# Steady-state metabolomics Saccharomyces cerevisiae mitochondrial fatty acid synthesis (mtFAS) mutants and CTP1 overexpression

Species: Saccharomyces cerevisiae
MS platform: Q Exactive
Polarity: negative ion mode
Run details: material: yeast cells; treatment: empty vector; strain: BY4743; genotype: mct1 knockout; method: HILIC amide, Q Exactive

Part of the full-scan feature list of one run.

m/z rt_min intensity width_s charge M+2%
302.985 2.09 5.2e6 3 1 -
443.317 2.09 4.4e6 2 1 -
445.187 2.09 4.3e6 2 1 -
779.472 2.09 3.9e6 3 1 -
835.535 2.09 3.7e6 2 1 -
235.088 2.09 3.5e6 3 - -
211.088 2.09 3.3e6 2 - -
751.441 2.09 2.9e6 4 - -
131.072 2.09 2.6e6 5 - -
171.103 2.09 2.5e6 5 - -
167.108 2.09 2.5e6 3 - -
137.061 2.09 2.3e6 2 - -
199.134 2.09 2.2e6 4 - -
732.482 2.09 2.1e6 3 - -
339.145 2.09 2.0e6 3 - -
730.467 2.09 1.9e6 3 1 -
188.075 2.09 1.6e6 2 - -
365.110 2.09 1.6e6 2 - -
758.498 2.09 1.6e6 3 - -
100.004 2.09 1.5e6 5 - -
167.062 2.10 6.3e6 4 - -
121.030 2.10 4.9e6 2 - -
197.031 2.10 2.6e6 3 - -
129.092 2.10 2.3e6 2 - -
172.041 2.10 2.3e6 4 - -
355.176 2.10 1.5e6 2 - -
303.138 2.10 1.3e6 4 - -
82.041 2.10 4.4e6 3 - -
754.459 2.11 2.7e6 3 - -
723.409 2.11 7.5e6 4 1 -
111.057 2.11 5.3e6 2 - -
150.989 2.11 3.5e6 4 - -
353.161 2.11 1.4e6 3 - -
82.030 2.11 5.7e6 3 - -
115.030 2.11 4.3e6 12 - -
191.094 2.11 3.2e6 22 - -
164.083 2.12 5.9e6 3 1 -
203.094 2.12 3.9e6 19 - -
143.037 2.12 3.3e6 2 - -
215.094 2.12 2.7e6 17 - -
